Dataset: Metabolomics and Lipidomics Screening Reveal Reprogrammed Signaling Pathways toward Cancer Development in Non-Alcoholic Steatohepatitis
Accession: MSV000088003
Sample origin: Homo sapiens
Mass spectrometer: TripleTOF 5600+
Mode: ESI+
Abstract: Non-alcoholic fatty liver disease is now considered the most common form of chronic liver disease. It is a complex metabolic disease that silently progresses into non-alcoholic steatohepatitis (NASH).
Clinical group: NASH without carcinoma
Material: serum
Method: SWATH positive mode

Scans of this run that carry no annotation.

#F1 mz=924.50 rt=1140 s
HIGH: 808.2743,812.2781,828.2616,868.2587,902.4749,903.4359,904.6059,905.5287,907.4564,908.2892,909.4271,909.5757,909.6478,912.4893,914.5429,915.5565,918.5399,919.4398,919.5503,921.4963,922.0276,922.5161.

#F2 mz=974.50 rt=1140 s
HIGH: 824.2737,911.2739,953.5148,954.4534,955.5117,958.5191,959.4655,960.2780,960.9647,961.4165,961.5559,964.6552,965.5239,966.1068,966.6058,967.6054,969.3896,969.5541,969.8972,970.5383,972.3441,972.6116.

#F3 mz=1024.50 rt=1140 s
HIGH: 942.1703,972.5202,1001.5537,1001.7107,1003.6352,1005.5405,1006.0728,1006.3729,1006.5258,1006.8299,1007.5874,1008.5379,1015.4991,1016.5801,1018.5143,1022.6440. MID: 677.2650,1003.4719,1005.6025,1015.4024,1019.6652,1020.1780.

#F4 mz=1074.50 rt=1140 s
HIGH: 534.3102,796.5340,797.4998,942.2094,1052.0061,1052.4047,1053.4447,1053.6250,1054.3342,1055.2378,1056.3879,1056.5751,1057.5358,1058.0885,1058.2943,1061.6534,1064.5802,1066.5500,1068.5835,1071.0270,1072.4706,1072.6576.

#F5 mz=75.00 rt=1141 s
HIGH: 59.0488. MID: 52.9998,61.0260,69.0434. LOW: 51.0244,53.0375,54.0012,58.9935,60.0521,60.0812,65.0374,68.0571,70.0637,72.0408,72.0807.

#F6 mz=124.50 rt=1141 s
HIGH: 58.0657,118.0862. MID: 59.0491,59.0732,65.0397,72.0809,73.0654,79.0538,81.0679,91.0538,93.0573,107.0765,119.0875,121.0293. LOW: 70.0666,77.0395,106.0670,108.0790,114.0921,117.0598,120.0773,122.0962.

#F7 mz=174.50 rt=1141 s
HIGH: 135.0442,149.0239,158.1551. MID: 57.0695,73.0642,77.0381,91.0552,93.0647,105.0692,115.0570,117.0656,132.0830,133.0657,135.1023,152.1412,158.0995,159.0813,162.1129,163.0411,163.1237,169.0923,170.0794.

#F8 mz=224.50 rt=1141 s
HIGH: 149.0238,205.1587. MID: 91.0537,112.8938,133.0977,135.0569,139.0390,140.9994,145.0988,149.0837,159.0629,165.0589,167.1032,177.0534,177.1236,178.0584,206.1604,207.1733,217.1098,219.1724,220.1800,222.1160.

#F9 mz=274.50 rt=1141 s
HIGH: 149.0214. MID: 129.0530,150.0246,256.2986. LOW: 57.0684,81.0687,101.0588,111.0426,119.0825,121.0257,133.0985,147.1153,161.0941,165.1225,185.1165,201.0442,205.0843,249.1920,254.1996,259.1892,261.2202,270.3132.

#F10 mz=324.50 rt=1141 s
HIGH: 91.0519,240.2693. MID: 58.0635,112.8921,147.0779,163.0738,241.2727,277.2188,279.2350,304.2998,313.2375,317.1129,319.2244. LOW: 67.0531,92.0553,113.0583,261.2210,295.2321,297.2441,301.1438,305.2482,305.3054.

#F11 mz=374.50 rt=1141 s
HIGH: 149.0237,163.0768,299.1644,351.1968. MID: 112.8962,167.0354,199.0732,227.2017,305.2488,335.2598,341.2623,347.2599,350.2997,355.0856,355.2845,362.3016,363.2572,365.1365,365.2599,365.3026,369.2317,371.3159.

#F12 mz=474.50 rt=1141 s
HIGH: 147.0654,184.0736,221.0443,227.2010,341.0155,341.3038,369.1862,401.3172,417.3045,419.3210,429.0921,435.3190,445.1281,445.3332,446.1245,455.2264,457.2836,459.3351,461.3298,463.3480,465.2472,465.3460.

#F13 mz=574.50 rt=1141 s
HIGH: 157.1226,341.3078,561.3214,565.3427. MID: 57.0343,99.0814,215.1646,227.2013,535.3988,551.3638,553.4065,555.2932,557.3580,560.2971,562.3213,563.2573,563.3351,564.3468,566.3423,567.3606,569.3384,571.3497.

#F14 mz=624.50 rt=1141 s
HIGH: 619.3841,620.3926. MID: 341.3062,355.0711,583.3234,600.4574,603.4071,610.1873,611.1798,612.1748,616.1827,621.3834. LOW: 356.0756,357.0688,565.3101,584.3329,601.4547,604.4117,605.3429,614.1782,617.1804,622.3922.

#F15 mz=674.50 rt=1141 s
HIGH: 165.0898,227.2011,429.0953,459.3478,461.3621,616.1833,618.3751,652.4365,654.4321,655.4342,659.4051,664.4609,667.3882,667.4990. MID: 341.0207,355.0625,600.4746,617.1790,660.3798,661.4075,663.3959,668.5025.

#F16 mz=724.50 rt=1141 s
HIGH: 184.0725. MID: 701.4734,703.4160,704.3939,705.4319,706.4547,708.4871,709.4473,710.4396,711.4571,712.4936,713.3043,716.5227,717.3505,717.5358,718.5333,719.4012,719.4583,719.5677,720.4059,722.4301,724.4975.

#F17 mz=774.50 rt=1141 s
HIGH: 184.0728,758.5709,759.5738. MID: 760.5824,761.5890. LOW: 185.0745,737.4625,752.4726,753.4731,756.5536,757.5640,758.2225,759.2382,760.2177,762.5915,763.4364,763.5978,766.5698,767.4598,768.5727,770.5189,771.3843.

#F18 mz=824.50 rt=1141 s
HIGH: 184.0717,806.5586,808.5847,809.5923,810.5950,811.4827,811.6132,820.5297,821.5316,822.5411. MID: 332.3273,417.1207,761.4635,801.5522,804.4946,804.5542,805.5464,807.4660,807.5768,816.6047,817.5088,818.4817.

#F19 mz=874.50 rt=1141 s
HIGH: 646.4911,796.5199,820.5392,850.5977,851.4681,852.4822,852.5884,855.4897,856.5108,857.5474,861.5176,862.6287,863.5851,864.5156,865.4897,865.5557,868.4631,869.5427,870.5773,871.0244,872.4591,872.6439.

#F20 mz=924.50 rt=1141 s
HIGH: 636.4205,676.3943,692.3846,812.2972,821.5225,828.2623,842.2514,902.5004,904.4764,905.5265,906.4399,906.5164,907.5265,908.2493,912.5806,913.5659,914.5253,916.4231,918.6127,922.0111,922.5619. MID: 798.4357.

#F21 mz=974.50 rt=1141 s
HIGH: 616.1575,676.3931,690.3941,692.3771,904.2056,920.1851,952.0273,953.4274,953.5718,955.1941,955.5862,960.5649,960.6482,962.6238,963.5839,964.1311,964.2287,964.3251,964.4775,964.6254,966.6190,972.6022.

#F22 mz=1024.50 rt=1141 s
HIGH: 964.1832,1002.5320,1003.0182,1006.4536,1008.6500,1009.6196,1013.5292,1016.5675,1017.6469,1018.6232,1018.8794,1019.1274,1019.1663,1020.6415,1020.9424,1021.5459. MID: 960.1274,1004.4987,1004.6622,1005.6562,1012.4995,1013.9854.

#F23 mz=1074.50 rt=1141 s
HIGH: 796.5238,820.4935,982.1491,1051.6222,1052.9636,1053.6472,1055.5619,1056.5869,1057.0874,1058.7042,1061.5142,1062.6228,1063.5740,1066.5492,1069.5752,1070.5973,1071.3228,1071.5406,1071.9117,1072.3210,1072.5448,1072.7098.

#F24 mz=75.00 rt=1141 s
HIGH: 59.0494. MID: 53.0038,69.0445. LOW: 51.0227,53.0386,56.0523,58.0269,58.0658,60.0478,60.0836,61.0286,65.0384,70.0648,72.0819,73.0669.

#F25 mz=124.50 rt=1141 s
HIGH: 58.0656,118.0866. MID: 59.0501,59.0731,65.0396,72.0810,114.0895,121.0313. LOW: 55.0547,66.0396,67.0545,73.0656,77.0396,78.0390,91.0539,92.0502,106.0637,108.0817,109.0116,119.0891,120.0790,122.0963.

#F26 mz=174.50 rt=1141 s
HIGH: 149.0223,158.1518. MID: 57.0685,91.0535,93.0612,102.0886,105.0686,107.0471,107.0806,131.0675,133.0647,135.0426,135.0948,141.0678,156.0804,158.0936,159.1529,161.0963,162.1104,163.0392,163.1228,171.1029.

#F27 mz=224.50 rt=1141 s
HIGH: 149.0219,205.1571. MID: 69.0678,77.0368,91.0520,93.0683,129.0677,133.0996,135.1144,140.9989,145.1007,157.0985,158.0273,159.0637,179.0812,204.1342,206.1596,207.1647,214.0884,219.1718,220.1797,222.1091.

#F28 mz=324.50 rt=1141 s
HIGH: 91.0540,240.2688. MID: 58.0648,112.8953,147.0806,163.0768,241.2688,279.2324,280.2294,295.2265,297.2420,304.2979,313.2415,319.2188. LOW: 92.0576,113.0609,131.0784,133.0980,305.3049,307.2586,314.3420,317.1185.

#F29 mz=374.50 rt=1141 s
HIGH: 149.0234,163.0761,299.1638,351.1947,365.2918. MID: 147.0774,199.0744,277.2205,279.2328,317.2501,323.2596,329.2487,335.2715,341.2569,347.2614,351.2519,355.0686,355.2887,359.1975,363.2499,365.1412,365.2076.

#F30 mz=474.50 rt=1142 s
HIGH: 184.0730,221.0462,227.2013,295.1126,341.0161,341.3040,369.1915,401.3098,417.3039,419.3133,429.0928,445.1222,445.3329,447.3467,451.3353,455.2245,457.2913,459.3235,461.3261,463.3438,465.2456,465.3625.

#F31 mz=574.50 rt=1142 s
HIGH: 157.1229,341.3047,561.3149,563.3322,565.3367,567.3490. MID: 57.0341,99.0805,215.1624,421.2763,551.3796,553.4091,555.3322,559.3860,559.4706,560.3182,562.3279,566.3480,568.3540,569.3304,571.3376,572.3469.

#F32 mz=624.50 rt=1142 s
HIGH: 619.3809,620.3844. MID: 341.3032,355.0686,583.3214,600.4550,603.4092,610.1818,611.1838,612.1741,616.1779,621.3820. LOW: 342.3108,601.3223,604.4061,605.3353,607.3472,609.3495,613.1861,615.4260,617.1729,618.4193.

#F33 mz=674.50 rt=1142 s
HIGH: 165.0912,443.3522,459.3492,461.3627,616.1801,652.4284,654.4196,657.3547,659.3791,664.4603. MID: 227.1993,341.0154,429.0908,431.0806,617.1804,651.4083,655.4395,658.3529,661.2698,663.4019,665.4352,671.3346.

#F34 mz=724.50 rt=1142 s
HIGH: 184.0714,709.4387. MID: 227.1991,674.4158,691.4750,703.5569,706.5330,707.5196,708.4706,709.3459,711.4128,711.5087,713.4060,714.4362,715.4395,716.4872,717.4647,719.3982,719.5225,720.3779. LOW: 706.4545,722.1763.

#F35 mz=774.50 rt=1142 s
HIGH: 184.0733,758.5698,759.5747. MID: 760.5838,761.5800. LOW: 185.0776,227.1997,737.4526,738.4564,756.5518,757.5547,758.2202,759.2202,760.2224,762.5954,763.4141,766.5718,767.4606,768.4556,768.5761,770.4979.

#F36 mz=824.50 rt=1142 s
HIGH: 806.5659,808.5775,810.5966,820.5256,821.5261,822.5352. MID: 184.0739,800.5244,804.5478,807.4518,807.5557,809.5768,809.6151,811.4880,811.6055,812.4927,813.4893,816.5862. LOW: 803.4998,805.5510,808.4788,814.4078.

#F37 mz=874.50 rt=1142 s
HIGH: 855.5038,861.4991,870.5512,871.5526. MID: 577.5081,797.5162,851.4655,851.5660,853.4589,856.5179,857.5009,858.5430,859.5592,862.6145,863.5913,864.4261,864.5560,867.1815,868.4836,868.5491,869.5323,872.5545.

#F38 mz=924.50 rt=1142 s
HIGH: 544.5278,694.3842,748.3679,814.3055,852.2660,900.5581,902.5569,903.5335,908.2715,910.6301,911.5906,916.3495,918.6039,920.4717,920.6038,922.0150. MID: 470.5743,794.3156,834.3087,900.9056,903.4647,914.9394.

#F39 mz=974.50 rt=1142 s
HIGH: 551.2274,676.3917,692.3624,694.3651,902.1926,952.6163,954.5007,955.5336,956.5204,957.5252,958.1196,959.4008,960.1522,960.5866,963.6113,964.1688,964.6527,966.6120,967.5275,969.4120,969.5517,972.4569.

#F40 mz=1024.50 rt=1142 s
HIGH: 940.1685,1000.5015,1001.4730,1007.5601,1009.5862,1009.7120,1010.0939,1010.5055,1011.7161,1012.6451,1015.4278,1018.5934,1020.5496. MID: 518.3060,974.1281,1001.0305,1002.6570,1003.4359,1006.5512,1007.7142,1008.6016,1020.4574.

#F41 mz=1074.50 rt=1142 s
HIGH: 924.2009,990.1091,1050.6090,1051.5111,1052.6196,1053.0347,1053.2611,1054.4897,1056.7197,1057.0826,1057.4788,1059.5325,1059.7610,1059.8667,1060.4369,1063.4351,1064.2942,1065.5317,1066.6653,1070.8140,1071.4696,1071.6062.

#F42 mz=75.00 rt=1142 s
HIGH: 59.0495. MID: 53.0027,61.0273,69.0446. LOW: 50.0148,53.0381,55.0538,56.0510,57.0296,60.0520,60.0803,67.0556,72.0423,72.0811.

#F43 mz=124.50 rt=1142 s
HIGH: 58.0659,118.0874. MID: 59.0496,59.0723,65.0394,114.0927,121.0294,121.0833,122.0960. LOW: 55.0548,60.0466,72.0808,73.0650,77.0384,79.0518,91.0559,93.0594,107.0769,109.0076,109.0800,117.0950,119.0902.

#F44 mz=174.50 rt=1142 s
HIGH: 149.0222,158.1514. MID: 73.0653,77.0370,91.0538,102.0886,115.0511,117.0560,128.0607,130.0642,135.0418,135.0987,143.0718,151.0611,157.0869,158.0942,159.1538,162.1098,163.0371. LOW: 69.0700,79.0543,107.0485.

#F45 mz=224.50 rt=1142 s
HIGH: 149.0239,205.1597. MID: 57.0696,69.0687,73.0641,111.1143,121.0283,131.0937,145.1016,158.0276,159.0655,177.0544,177.1318,189.1319,195.1143,206.1687,207.1648,217.1096,219.1753,220.1837,221.1340,222.1105.

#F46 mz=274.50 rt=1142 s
HIGH: 149.0219. MID: 150.0247,185.1145,256.2977. LOW: 57.0686,95.0833,101.0590,109.1018,111.0426,121.0278,129.0525,147.1155,201.0486,205.0850,206.0904,231.2043,239.1460,257.2989,259.1939,260.1965,270.2793,270.3142.

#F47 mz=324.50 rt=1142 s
HIGH: 91.0541,240.2699,279.2341. MID: 58.0658,112.8958,113.0587,131.0763,147.0811,163.0761,241.2727,281.2133,295.2360,297.2467,304.3052,305.2560,305.3025,307.1744,313.2386,314.2466,317.1194,319.2274,321.1420.

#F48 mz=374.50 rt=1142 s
HIGH: 149.0229,163.0756,299.1600,351.1982,355.0720,365.2862. MID: 147.0718,199.0758,277.2145,307.2527,319.2532,341.1028,343.1553,347.2586,355.2853,359.2293,359.2766,365.1356,366.3077,367.1674,369.3127,371.2271.

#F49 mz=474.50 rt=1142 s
HIGH: 147.0649,184.0714,221.0838,227.1975,341.0150,341.3045,399.2909,417.3057,419.3154,429.0889,435.3069,445.1183,445.3267,452.3188,455.2175,459.3055,461.3219,463.3296,464.3425,465.2435,465.3367,467.2610.

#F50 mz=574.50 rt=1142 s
HIGH: 157.1227,215.1644,341.3032,561.3105,562.3188,563.3301,565.3447,572.3561. MID: 99.0816,273.2018,499.3754,517.3896,553.4205,555.3344,557.2927,557.3759,559.2867,566.3464,567.3562,569.3112,569.4338,571.3223.

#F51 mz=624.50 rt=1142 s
HIGH: 619.3806,620.3798. MID: 341.3036,355.0683,583.3243,600.4565,603.4047,610.1838,611.1878,612.1884,616.1742,617.1729,621.3677. LOW: 281.0529,342.3098,356.0684,357.0689,565.3112,602.3460,604.4077,607.3620,609.3531.

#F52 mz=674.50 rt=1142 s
HIGH: 165.0893,443.3472,459.3485,461.3594,616.1771,652.4194,653.3915,654.4301,655.4255,665.4067. MID: 184.0724,227.2015,341.0190,355.0677,429.0909,444.3557,462.3601,637.3961,657.3712,659.3950,664.4541,669.3328.

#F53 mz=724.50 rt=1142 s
HIGH: 184.0727. MID: 227.1990,700.5065,701.3815,701.4341,702.4381,705.3215,706.5508,707.3986,708.4106,708.4711,709.4067,709.4807,711.4761,712.5174,715.4086,715.4800,717.5341,718.3180,719.4058,722.4102,722.4984.

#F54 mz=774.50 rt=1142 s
HIGH: 184.0743,758.5710,759.5752. MID: 760.5844,761.5838. LOW: 185.0764,737.4445,738.4676,756.5483,757.5739,758.2255,759.2256,760.2335,761.2127,761.4077,762.5902,763.4205,767.4670,768.4578,770.5173,772.4940.

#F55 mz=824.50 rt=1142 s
HIGH: 184.0724,806.5610,808.5667,809.5793,810.5859,811.4774,820.5292,821.5259,822.5248. MID: 332.3323,761.4464,762.4583,803.4351,804.5544,805.5546,807.5687,811.5930,812.4928,814.5062,816.5724,818.4948,819.3580.

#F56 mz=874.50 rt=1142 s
HIGH: 855.4948,856.5297,869.5412. MID: 603.5343,673.4651,676.4060,736.3663,820.5256,850.5856,851.4706,854.6251,856.3519,857.5057,861.4628,861.5182,862.6241,863.6119,864.5381,867.4703,870.5729,871.5486,872.5436.

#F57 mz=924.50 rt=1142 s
HIGH: 796.5292,818.4437,868.2381,872.2753,878.2328,901.5088,903.3743,903.5802,904.5110,905.5129,907.5186,909.2411,909.6927,911.4894,914.4695,915.5290,918.5482,921.3186,921.4984,921.9982,922.5334. MID: 810.2828.

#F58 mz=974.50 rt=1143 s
HIGH: 674.4086,692.3689,898.2372,900.2250,956.1241,958.1440,958.1879,958.8497,959.1777,959.5714,961.6286,965.3239,965.5400,966.1445,966.5690,967.5400,968.4919,968.6263,969.4407,969.6057,972.3350,972.6181.

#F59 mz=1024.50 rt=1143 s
HIGH: 1002.5955. MID: 565.3619,639.2608,1004.4104,1004.7369,1005.4706,1005.9448,1008.8605,1009.9598,1010.4780,1011.6570,1012.5856,1012.8566,1013.5168,1014.3633,1014.6072,1014.6436,1015.6283,1020.0650,1020.6927,1021.4456,1022.5427.

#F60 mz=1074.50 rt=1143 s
HIGH: 1051.1448,1051.5499,1052.4088,1053.4839,1054.6779,1055.5924,1056.3800,1056.5194,1059.5632,1060.2576,1061.5295,1063.4052,1065.8842,1066.5009,1068.8093,1070.5354,1071.5110,1071.5604,1072.4436. MID: 1054.5010,1070.4330,1072.5297.

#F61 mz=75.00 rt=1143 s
HIGH: 59.0484. MID: 53.0018,53.0387,69.0436. LOW: 50.0149,55.0514,58.0650,60.0484,60.0791,61.0272,65.0368,70.0617,72.0420,72.0789,73.0615.

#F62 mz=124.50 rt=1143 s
HIGH: 59.0480,118.0849. MID: 58.0647,59.0703,65.0375,73.0638,91.0534,95.0411,108.0803,114.0909,117.0719,120.0851,121.0271,122.0922. LOW: 60.0449,72.0777,77.0377,89.0590,100.0731,106.0621,109.0735,119.0848.

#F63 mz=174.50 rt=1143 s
HIGH: 149.0224,158.1542. MID: 73.0633,79.0524,91.0512,93.0558,102.0886,105.0669,107.0478,107.0715,117.0598,130.0705,132.0800,133.0667,135.0431,135.1062,157.0786,158.0951,159.1556,163.1226,170.0929,171.1516.
